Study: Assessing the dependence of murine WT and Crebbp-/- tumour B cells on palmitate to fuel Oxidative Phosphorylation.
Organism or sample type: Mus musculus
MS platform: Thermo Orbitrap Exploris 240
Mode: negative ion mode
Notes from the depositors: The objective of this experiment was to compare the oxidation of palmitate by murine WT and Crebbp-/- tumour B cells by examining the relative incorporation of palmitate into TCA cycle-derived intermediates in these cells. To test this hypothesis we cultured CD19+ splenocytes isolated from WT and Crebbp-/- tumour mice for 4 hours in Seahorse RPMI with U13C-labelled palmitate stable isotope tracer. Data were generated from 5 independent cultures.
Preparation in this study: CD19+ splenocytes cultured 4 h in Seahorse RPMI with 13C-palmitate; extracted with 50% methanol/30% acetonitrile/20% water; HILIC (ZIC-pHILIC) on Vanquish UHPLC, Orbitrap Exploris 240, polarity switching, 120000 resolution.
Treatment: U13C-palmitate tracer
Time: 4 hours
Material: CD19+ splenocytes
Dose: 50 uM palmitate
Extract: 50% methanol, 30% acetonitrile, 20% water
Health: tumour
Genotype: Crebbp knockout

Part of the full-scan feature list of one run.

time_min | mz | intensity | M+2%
1.92 | 90.042 | 4.5e4 | -
1.92 | 92.022 | 4.4e4 | -
1.94 | 527.133 | 5.6e4 | -
1.94 | 87.027 | 4.0e4 | -
1.95 | 834.529 | 3.5e5 | -
1.95 | 166.066 | 4.5e4 | -
1.95 | 115.051 | 4.0e4 | -
1.97 | 186.104 | 7.0e5 | -
1.97 | 91.022 | 6.3e5 | -
1.97 | 838.561 | 1.3e5 | -
1.97 | 357.048 | 4.2e4 | -
1.98 | 115.004 | 4.4e5 | -
1.98 | 220.062 | 1.1e5 | -
1.98 | 811.533 | 7.3e4 | -
1.98 | 312.011 | 5.9e4 | -
1.98 | 239.023 | 4.8e4 | -
2.00 | 103.999 | 3.4e5 | -
2.00 | 165.058 | 1.4e5 | -
2.00 | 136.052 | 5.3e4 | -
2.00 | 149.001 | 4.0e4 | -
2.01 | 170.997 | 5.3e5 | -
2.01 | 71.014 | 2.4e5 | -
2.01 | 448.364 | 9.4e4 | -
2.01 | 313.079 | 4.4e4 | -
2.01 | 123.045 | 3.8e4 | -
2.03 | 835.533 | 2.4e5 | -
2.03 | 810.529 | 1.6e5 | -
2.03 | 837.547 | 5.0e4 | -
2.03 | 861.549 | 4.5e4 | -
2.03 | 832.513 | 3.7e4 | -
2.04 | 89.043 | 6.6e5 | -
2.04 | 149.108 | 6.1e5 | -
2.04 | 786.529 | 2.6e5 | -
2.04 | 839.564 | 5.4e4 | -
2.04 | 331.000 | 3.8e4 | -
2.06 | 182.964 | 4.5e5 | -
2.06 | 102.038 | 6.4e4 | -
2.06 | 179.056 | 6.4e4 | -
2.06 | 858.522 | 5.0e4 | -
2.06 | 808.512 | 4.2e4 | -
2.07 | 220.179 | 6.0e4 | -
2.09 | 836.543 | 1.0e5 | -
2.09 | 79.957 | 8.6e4 | -
2.09 | 806.498 | 7.0e4 | -
2.09 | 224.028 | 4.1e4 | -
2.10 | 787.533 | 1.3e5 | -
2.10 | 168.082 | 6.0e4 | -
2.12 | 98.025 | 7.1e5 | -
2.12 | 760.514 | 1.3e5 | -
2.12 | 122.968 | 4.0e4 | -
2.14 | 211.170 | 4.0e4 | -
2.14 | 147.030 | 3.9e4 | -
2.17 | 789.548 | 5.4e4 | -
2.18 | 128.997 | 2.8e5 | -
2.18 | 298.247 | 3.7e4 | -
2.20 | 106.041 | 6.8e5 | -
2.20 | 103.999 | 3.6e5 | -
2.20 | 109.041 | 1.8e5 | -
2.20 | 136.052 | 7.6e4 | -
2.20 | 118.041 | 5.6e4 | -
2.20 | 123.056 | 4.9e4 | -
2.20 | 130.023 | 3.9e4 | -
2.21 | 287.008 | 3.6e4 | -
2.23 | 250.145 | 4.0e4 | -
2.24 | 165.058 | 1.3e5 | -
2.24 | 220.936 | 4.8e4 | -
2.24 | 392.032 | 4.0e4 | -
2.26 | 100.946 | 3.2e5 | -
2.26 | 76.988 | 9.3e4 | -
2.26 | 197.958 | 4.4e4 | -
2.26 | 212.093 | 4.1e4 | -
2.26 | 141.021 | 4.0e4 | -
2.27 | 185.112 | 4.5e4 | -
2.27 | 138.020 | 4.1e4 | -
2.29 | 129.019 | 6.0e5 | -
2.31 | 75.011 | 1.3e5 | -
2.31 | 761.517 | 5.9e4 | -
2.31 | 758.498 | 4.2e4 | -
2.32 | 155.044 | 6.7e4 | -
2.32 | 410.042 | 5.4e4 | -
2.32 | 191.119 | 4.6e4 | -
2.34 | 251.140 | 4.2e4 | -
2.35 | 129.019 | 6.3e5 | -
2.35 | 207.012 | 7.5e4 | -
2.35 | 258.921 | 6.3e4 | -
2.35 | 255.160 | 5.2e4 | -
2.35 | 99.028 | 5.0e4 | -
2.37 | 108.996 | 2.3e5 | -
2.37 | 175.124 | 9.8e4 | -
2.37 | 240.927 | 5.0e4 | -
2.38 | 175.002 | 7.2e4 | -
2.38 | 239.202 | 6.5e4 | -
2.40 | 213.186 | 2.2e5 | -
2.40 | 197.155 | 1.9e5 | -
2.40 | 325.311 | 4.1e4 | -
2.41 | 269.249 | 5.5e5 | -
2.41 | 94.066 | 5.1e5 | -
2.41 | 165.058 | 1.3e5 | -
2.41 | 183.139 | 9.5e4 | -
2.41 | 267.233 | 5.3e4 | -
2.41 | 283.228 | 4.7e4 | -
2.41 | 159.007 | 4.5e4 | -
2.41 | 270.216 | 3.9e4 | -
2.43 | 241.217 | 5.7e5 | -
2.43 | 199.170 | 2.6e5 | -
2.43 | 189.140 | 2.3e5 | -
2.43 | 301.217 | 7.3e4 | -
2.43 | 361.260 | 5.8e4 | -
2.43 | 211.170 | 5.7e4 | -
2.43 | 334.166 | 4.3e4 | -
2.43 | 84.991 | 4.0e4 | -
2.44 | 98.025 | 6.9e5 | -
2.44 | 281.249 | 6.7e5 | -
2.44 | 185.155 | 2.5e5 | -
2.44 | 185.118 | 2.4e5 | -
2.44 | 141.092 | 1.9e5 | -
2.44 | 143.108 | 1.8e5 | -
2.44 | 133.077 | 1.5e5 | -
2.44 | 199.134 | 1.4e5 | -
2.44 | 177.092 | 1.1e5 | -
2.44 | 227.165 | 9.9e4 | -
2.44 | 108.082 | 9.4e4 | -
2.44 | 199.007 | 9.0e4 | -
2.44 | 297.280 | 7.1e4 | -
2.44 | 147.093 | 5.8e4 | -
2.44 | 183.066 | 5.0e4 | -
2.44 | 215.165 | 4.4e4 | -
2.44 | 160.077 | 3.9e4 | -
2.44 | 313.239 | 3.7e4 | -
2.46 | 135.971 | 5.9e5 | -
2.46 | 171.139 | 2.7e5 | -
2.46 | 129.056 | 2.7e5 | -
2.46 | 196.025 | 2.1e5 | -
2.46 | 169.123 | 1.5e5 | -
2.46 | 241.181 | 8.6e4 | -
2.46 | 444.199 | 8.5e4 | -
2.46 | 244.985 | 4.9e4 | -
2.46 | 283.260 | 4.3e4 | -
2.46 | 309.280 | 3.9e4 | -
2.46 | 135.089 | 3.8e4 | -
2.46 | 872.601 | 3.7e4 | -
2.47 | 189.132 | 1.8e5 | -
2.47 | 165.058 | 1.3e5 | -
2.47 | 198.954 | 1.3e5 | -
2.47 | 222.041 | 8.0e4 | -
2.47 | 203.155 | 7.7e4 | -
2.47 | 96.977 | 6.1e4 | -
2.47 | 82.043 | 5.3e4 | -
2.47 | 246.057 | 4.8e4 | -
2.47 | 311.223 | 4.3e4 | -
2.47 | 195.997 | 4.3e4 | -
2.47 | 773.532 | 3.8e4 | -
2.49 | 129.092 | 3.1e5 | -
2.49 | 239.112 | 1.5e5 | -
2.49 | 293.176 | 1.3e5 | -
2.49 | 137.024 | 1.2e5 | -
2.49 | 213.150 | 1.2e5 | -
2.49 | 313.079 | 5.0e4 | -
2.49 | 276.932 | 4.9e4 | -
2.49 | 107.050 | 3.9e4 | -
2.49 | 213.015 | 3.7e4 | -
2.51 | 83.025 | 1.3e5 | -
2.51 | 166.016 | 9.0e4 | -
2.51 | 153.992 | 8.2e4 | -
2.51 | 286.010 | 5.9e4 | -
2.51 | 358.129 | 5.7e4 | -
2.51 | 743.543 | 5.1e4 | -
2.51 | 136.090 | 5.0e4 | -
2.51 | 301.072 | 4.7e4 | -
2.51 | 281.151 | 4.6e4 | -
2.51 | 166.062 | 4.2e4 | -
2.52 | 328.155 | 2.5e5 | -
2.52 | 165.021 | 1.6e5 | -
2.52 | 418.187 | 1.4e5 | -
2.52 | 788.545 | 8.7e4 | -
2.52 | 751.548 | 8.2e4 | -
2.52 | 283.192 | 5.5e4 | -
2.52 | 344.978 | 3.9e4 | -
2.54 | 140.025 | 4.1e5 | -
2.54 | 325.156 | 2.1e5 | -
2.54 | 871.655 | 1.9e5 | -
2.54 | 116.929 | 1.7e5 | -
2.54 | 740.524 | 6.3e4 | -
2.54 | 778.577 | 5.7e4 | -
2.54 | 273.076 | 5.2e4 | -
2.54 | 845.639 | 4.9e4 | -
2.54 | 868.622 | 4.5e4 | -
2.55 | 115.030 | 5.1e5 | -
2.55 | 325.184 | 5.0e5 | -
2.55 | 873.671 | 3.9e5 | 18
2.55 | 269.103 | 2.7e5 | -
2.55 | 194.119 | 1.7e5 | -
2.55 | 795.668 | 1.5e5 | -
2.55 | 779.615 | 1.2e5 | -
2.55 | 461.160 | 1.2e5 | -
2.55 | 213.113 | 1.2e5 | -
2.55 | 317.139 | 1.2e5 | -
2.55 | 314.140 | 8.5e4 | -
2.55 | 795.558 | 6.9e4 | -
2.55 | 772.529 | 6.2e4 | -
2.55 | 753.564 | 5.9e4 | -
2.55 | 141.021 | 4.5e4 | -
2.55 | 702.544 | 4.0e4 | -
2.55 | 211.134 | 3.7e4 | -
2.57 | 154.087 | 2.9e5 | -
2.57 | 342.135 | 1.6e5 | -
2.57 | 152.072 | 1.3e5 | -
2.57 | 182.989 | 1.3e5 | -
2.57 | 219.114 | 1.3e5 | -
2.57 | 221.155 | 8.1e4 | -
2.57 | 201.150 | 6.2e4 | -
2.57 | 80.012 | 5.7e4 | -
2.57 | 739.511 | 5.0e4 | -
2.57 | 778.560 | 4.9e4 | -
2.57 | 724.528 | 3.7e4 | -
2.58 | 115.004 | 6.2e5 | -
2.58 | 171.012 | 5.8e5 | -
2.58 | 311.169 | 5.5e5 | -
2.58 | 386.182 | 5.1e5 | -
2.58 | 154.041 | 4.8e5 | -
2.58 | 339.200 | 2.9e5 | -
2.58 | 267.109 | 2.3e5 | -
2.58 | 421.227 | 1.2e5 | -
2.58 | 247.137 | 1.0e5 | -
2.58 | 210.077 | 1.0e5 | -
2.58 | 849.605 | 5.4e4 | -
2.60 | 239.140 | 6.3e5 | -
2.60 | 227.092 | 6.1e5 | -
2.60 | 171.103 | 6.1e5 | -
2.60 | 241.072 | 5.9e5 | -
2.60 | 437.267 | 4.5e5 | -
2.60 | 85.030 | 4.3e5 | -
2.60 | 225.077 | 4.1e5 | -
2.60 | 112.986 | 3.8e5 | -
2.60 | 248.080 | 2.9e5 | -
2.60 | 179.989 | 2.9e5 | -
2.60 | 223.061 | 2.8e5 | -
2.60 | 214.135 | 2.7e5 | -
2.60 | 193.051 | 2.5e5 | -
2.60 | 252.135 | 2.5e5 | -
2.60 | 297.153 | 2.5e5 | -
2.60 | 661.387 | 2.4e5 | -
2.60 | 265.148 | 2.4e5 | -
2.60 | 239.093 | 1.8e5 | -
2.60 | 79.957 | 1.5e5 | -
2.60 | 307.166 | 1.3e5 | -
2.60 | 210.114 | 1.3e5 | -
2.60 | 183.102 | 1.1e5 | -
2.60 | 227.129 | 1.1e5 | -
2.60 | 298.130 | 9.0e4 | -
2.60 | 163.076 | 7.7e4 | -
2.60 | 473.283 | 7.7e4 | -
2.60 | 166.994 | 6.7e4 | -
2.60 | 221.082 | 4.9e4 | -
2.61 | 570.341 | 6.9e5 | -
2.61 | 242.176 | 6.6e5 | -
2.61 | 436.283 | 6.3e5 | -
2.61 | 464.315 | 6.2e5 | -
2.61 | 582.341 | 6.0e5 | -
2.61 | 438.299 | 5.8e5 | -
2.61 | 254.103 | 5.5e5 | -
2.61 | 199.098 | 5.1e5 | -
2.61 | 213.077 | 4.5e5 | -
2.61 | 542.346 | 4.3e5 | -
2.61 | 224.093 | 4.3e5 | -
2.61 | 260.129 | 4.2e5 | -
2.61 | 113.061 | 4.2e5 | -
2.61 | 127.076 | 3.0e5 | -
2.61 | 201.077 | 2.6e5 | -
2.61 | 184.062 | 2.4e5 | -
2.61 | 197.082 | 2.4e5 | -
2.61 | 258.114 | 2.2e5 | -
2.61 | 215.092 | 2.1e5 | -
2.61 | 241.144 | 2.1e5 | -
2.61 | 317.124 | 2.0e5 | -
2.61 | 205.051 | 1.9e5 | -
2.61 | 211.098 | 1.8e5 | -
2.61 | 168.067 | 1.8e5 | -
2.61 | 169.087 | 1.7e5 | -
2.61 | 275.093 | 1.6e5 | -
2.61 | 261.113 | 1.6e5 | -
2.61 | 159.066 | 1.5e5 | -
2.61 | 223.109 | 1.5e5 | -
2.61 | 524.278 | 1.4e5 | -
2.61 | 215.129 | 1.3e5 | -
2.61 | 169.051 | 1.2e5 | -
2.61 | 228.205 | 1.2e5 | -
2.61 | 179.035 | 1.2e5 | -
2.61 | 385.150 | 1.2e5 | -
2.61 | 181.087 | 1.2e5 | -
2.61 | 270.098 | 1.1e5 | -
2.61 | 255.088 | 1.0e5 | -
2.61 | 177.056 | 1.0e5 | -
2.61 | 77.015 | 9.6e4 | -
2.61 | 151.040 | 9.3e4 | -
2.61 | 94.030 | 9.2e4 | -
2.61 | 210.012 | 8.9e4 | -
2.61 | 255.197 | 8.8e4 | -
2.61 | 168.030 | 8.1e4 | -
2.61 | 198.077 | 8.0e4 | -
2.61 | 201.113 | 8.0e4 | -
2.61 | 163.040 | 7.9e4 | -
2.61 | 105.046 | 7.7e4 | -
2.61 | 164.035 | 7.4e4 | -
2.61 | 196.062 | 7.3e4 | -
2.61 | 168.059 | 6.9e4 | -
2.61 | 225.044 | 6.5e4 | -
2.61 | 330.171 | 6.4e4 | -
2.61 | 169.060 | 6.3e4 | -
2.63 | 209.045 | 6.9e5 | -
2.63 | 226.109 | 6.8e5 | -
2.63 | 366.166 | 6.8e5 | -
2.63 | 143.035 | 5.9e5 | -
2.63 | 389.154 | 5.3e5 | -
2.63 | 599.320 | 5.2e5 | -
2.63 | 240.104 | 4.2e5 | -
2.63 | 143.071 | 4.2e5 | -
2.63 | 524.299 | 4.0e5 | -
2.63 | 173.046 | 3.9e5 | -
2.63 | 199.061 | 3.7e5 | -
2.63 | 357.062 | 3.3e5 | -
2.63 | 181.062 | 3.2e5 | -
2.63 | 181.070 | 3.1e5 | -
2.63 | 135.045 | 3.1e5 | -
2.63 | 476.266 | 3.1e5 | -
2.63 | 155.035 | 2.9e5 | -
2.63 | 187.061 | 2.9e5 | -
2.63 | 99.045 | 2.8e5 | -
2.63 | 134.047 | 2.7e5 | -
2.63 | 117.056 | 2.5e5 | -
2.63 | 170.082 | 2.2e5 | -
2.63 | 243.087 | 2.1e5 | -
2.63 | 283.008 | 2.1e5 | -
2.63 | 240.088 | 1.9e5 | -
2.63 | 344.150 | 1.9e5 | -
2.63 | 185.046 | 1.8e5 | -
2.63 | 187.097 | 1.8e5 | -
2.63 | 211.061 | 1.7e5 | -
2.63 | 156.067 | 1.7e5 | -
2.63 | 226.928 | 1.6e5 | -
2.63 | 215.056 | 1.6e5 | -
2.63 | 385.050 | 1.6e5 | -
2.63 | 225.186 | 1.5e5 | -
2.63 | 299.202 | 1.5e5 | -
2.63 | 195.066 | 1.4e5 | -
2.63 | 127.040 | 1.4e5 | -
2.63 | 165.056 | 1.3e5 | -
2.63 | 173.082 | 1.3e5 | -
2.63 | 229.072 | 1.2e5 | -
2.63 | 82.961 | 1.1e5 | -
2.63 | 496.269 | 1.1e5 | -
2.63 | 196.098 | 1.1e5 | -
2.63 | 111.045 | 1.0e5 | -
2.63 | 145.051 | 1.0e5 | -
2.63 | 642.092 | 1.0e5 | -
2.63 | 396.166 | 9.3e4 | -
2.63 | 197.118 | 9.0e4 | -
2.63 | 140.035 | 8.9e4 | -
2.63 | 267.065 | 8.5e4 | -
2.63 | 125.061 | 8.3e4 | -
2.63 | 347.150 | 6.5e4 | -
2.63 | 118.993 | 6.0e4 | -
2.63 | 160.015 | 6.0e4 | -
2.64 | 481.246 | 7.3e5 | -
2.64 | 177.023 | 6.1e5 | -
2.64 | 137.036 | 2.5e5 | -
2.64 | 605.258 | 2.1e5 | -
2.64 | 494.254 | 1.5e5 | -
2.64 | 490.282 | 1.3e5 | -
2.64 | 480.742 | 1.2e5 | -
2.64 | 456.239 | 1.1e5 | -
2.64 | 179.071 | 5.3e4 | -
2.66 | 136.991 | 1.2e5 | -
2.66 | 420.170 | 4.6e4 | -
2.67 | 454.317 | 2.6e5 | -
2.67 | 372.126 | 1.8e5 | -
2.67 | 166.051 | 6.8e4 | -
2.67 | 503.207 | 6.2e4 | -
2.67 | 457.247 | 5.5e4 | -
2.69 | 108.020 | 4.2e4 | -
2.69 | 340.107 | 4.0e4 | -
2.69 | 155.108 | 4.0e4 | -
2.71 | 301.217 | 3.8e4 | -
2.72 | 73.030 | 5.9e5 | -
2.72 | 357.047 | 9.7e4 | -
2.72 | 178.054 | 5.7e4 | -
2.72 | 278.107 | 4.9e4 | -
2.74 | 133.051 | 5.1e4 | -
2.75 | 165.021 | 8.9e4 | -
2.75 | 254.698 | 5.6e4 | -
2.77 | 74.025 | 1.7e5 | -
2.78 | 220.179 | 5.2e4 | -
2.80 | 106.041 | 2.4e5 | -
2.80 | 136.052 | 4.9e4 | -
2.80 | 190.016 | 4.2e4 | -
2.81 | 443.150 | 3.8e4 | -
2.83 | 426.286 | 5.4e5 | -
2.86 | 531.347 | 5.7e4 | -
2.86 | 166.041 | 4.0e4 | -
2.89 | 107.050 | 3.6e4 | -
